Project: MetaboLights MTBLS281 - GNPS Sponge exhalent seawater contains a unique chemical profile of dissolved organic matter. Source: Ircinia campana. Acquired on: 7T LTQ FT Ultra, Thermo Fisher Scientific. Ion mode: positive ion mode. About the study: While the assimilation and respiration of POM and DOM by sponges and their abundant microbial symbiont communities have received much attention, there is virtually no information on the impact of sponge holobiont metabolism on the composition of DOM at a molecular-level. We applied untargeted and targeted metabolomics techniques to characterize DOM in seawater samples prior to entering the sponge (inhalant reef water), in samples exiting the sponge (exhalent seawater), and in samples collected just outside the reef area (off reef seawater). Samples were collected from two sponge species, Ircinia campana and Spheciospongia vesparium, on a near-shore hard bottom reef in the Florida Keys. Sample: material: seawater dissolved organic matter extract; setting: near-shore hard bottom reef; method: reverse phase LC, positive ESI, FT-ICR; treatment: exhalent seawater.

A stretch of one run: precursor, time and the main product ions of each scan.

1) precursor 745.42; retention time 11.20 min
m/z, rel. int.
736.4240, 14.9
728.2585, 38.3
727.1378, 100.0
723.2743, 5.3
713.1572, 7.8
710.0378, 7.3
709.3157, 18.7
708.5771, 13.0
704.0121, 8.2
702.2993, 7.6
701.3099, 25.5
700.4397, 5.4
691.4839, 15.8
683.1616, 6.2
674.2368, 7.7
665.2995, 6.2
663.2469, 5.1
656.2084, 7.6

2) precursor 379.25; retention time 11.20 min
m/z, rel. int.
371.2361, 2.3
362.0678, 24.8
361.1025, 100.0
360.1062, 3.5
350.9747, 4.4
348.0789, 2.4
347.1148, 4.2
343.1243, 12.0
335.0807, 11.1
334.1706, 5.0
333.0222, 16.2
325.1541, 2.4
319.0552, 4.4
317.1936, 3.7
315.2460, 4.9
305.2148, 2.3
297.1404, 3.4
291.0629, 3.5

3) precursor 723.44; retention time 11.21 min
m/z, rel. int.
706.1400, 26.5
705.0488, 100.0
701.1661, 5.3
691.4264, 7.3
687.9788, 6.3
687.3191, 20.8
685.8539, 5.0
680.3010, 6.2
679.1573, 29.8
678.3577, 9.3
677.1033, 6.4
673.1219, 7.7
669.1857, 7.3
661.4819, 6.7
643.2421, 7.7
603.2474, 8.2
593.3470, 5.5
247.3005, 5.1

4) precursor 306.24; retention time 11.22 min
m/z, rel. int.
289.0098, 16.5
288.1256, 54.6
279.0916, 2.6
278.1543, 3.1
274.0067, 6.5
264.1921, 2.6
262.2034, 8.5
261.0957, 6.1
260.1538, 5.5
246.1012, 3.7
244.1583, 2.4
243.1414, 2.3
220.0611, 2.3
205.1983, 2.0
202.0443, 3.9
166.0898, 100.0
152.0371, 3.6
124.0473, 2.9

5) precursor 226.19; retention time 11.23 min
m/z, rel. int.
209.1682, 48.0
208.0923, 100.0
198.0605, 16.5
193.9961, 4.7
189.9294, 9.2
185.0896, 8.4
184.0486, 76.3
182.0338, 8.6
179.9815, 13.4
170.1206, 4.5
167.1468, 12.5
166.0715, 39.1
155.0963, 8.2
150.0877, 8.4
113.0190, 12.0
95.0951, 5.6
82.8913, 5.0
80.9179, 11.4

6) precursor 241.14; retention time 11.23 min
m/z, rel. int.
231.9257, 2.8
224.0191, 10.8
223.0303, 100.0
222.2810, 2.6
213.1231, 7.2
209.2607, 3.4
205.0466, 13.5
199.0856, 2.8
197.1562, 4.8
196.1179, 3.4
195.1585, 12.3
186.9155, 4.0
182.0564, 2.4
181.0089, 4.7
179.1702, 3.8
163.0345, 5.7
127.0299, 2.6
124.9523, 3.4

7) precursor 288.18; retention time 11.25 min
m/z, rel. int.
270.9980, 25.3
270.0829, 100.0
269.2914, 3.9
260.1013, 12.6
259.1787, 4.9
258.1954, 4.6
253.1510, 5.9
252.1049, 5.9
245.0913, 8.9
244.0599, 9.8
242.9723, 29.4
242.0823, 12.9
229.0725, 5.0
226.2418, 6.8
225.1656, 9.7
198.1962, 4.1
185.0295, 4.6
127.9628, 19.6

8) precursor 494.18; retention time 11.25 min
m/z, rel. int.
485.5907, 4.7
484.8181, 6.8
477.0344, 20.4
476.1891, 100.0
475.3622, 11.7
462.1436, 4.8
459.0660, 8.8
458.2201, 9.9
450.1064, 10.3
448.1190, 6.4
422.0634, 14.5
418.0967, 3.9
366.2580, 58.6
349.1766, 7.1
348.1642, 24.8
345.0855, 3.6
278.3058, 4.9
168.1792, 5.1

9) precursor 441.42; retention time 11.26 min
m/z, rel. int.
432.5000, 3.9
425.0110, 6.3
424.1498, 56.2
423.1202, 100.0
413.0239, 4.7
410.3968, 4.2
409.0586, 4.5
405.9432, 11.7
405.0516, 11.5
400.3780, 4.8
398.0973, 7.9
397.1072, 13.6
396.2083, 5.6
395.0237, 5.6
382.1361, 4.1
381.1001, 6.7
379.1705, 7.6
361.1576, 4.1

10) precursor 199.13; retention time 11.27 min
m/z, rel. int.
181.9817, 12.8
180.9235, 100.0
171.1625, 23.2
157.9346, 45.0
157.0308, 15.8
153.0625, 24.5
136.1615, 8.6
129.0693, 60.2
128.0014, 95.5
108.9334, 10.3
107.0468, 9.0
99.9904, 12.4
97.0588, 25.1
86.0147, 9.0
83.9381, 11.2
83.0900, 22.5
81.0218, 7.8
68.9532, 11.7

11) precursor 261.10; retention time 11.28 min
m/z, rel. int.
244.0326, 18.1
243.0200, 76.2
242.0533, 5.9
233.1611, 10.3
225.1531, 3.0
219.0250, 100.0
218.1302, 16.5
217.1213, 9.1
216.1741, 3.9
214.9563, 8.3
202.2503, 2.9
201.0221, 7.7
181.1325, 3.5
157.0583, 4.6
156.1230, 38.9
151.9174, 2.8
138.0890, 6.7
124.0498, 9.0

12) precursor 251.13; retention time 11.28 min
m/z, rel. int.
234.0938, 4.6
233.0365, 100.0
232.1306, 9.3
223.1184, 10.8
218.9692, 2.8
215.1544, 7.8
209.0966, 6.0
207.0108, 9.3
206.0986, 4.5
204.9981, 12.1
195.2458, 3.9
193.1010, 3.7
191.1494, 6.9
172.9899, 3.0
169.1258, 12.6
167.0040, 2.8
158.9916, 2.9
122.9763, 3.2
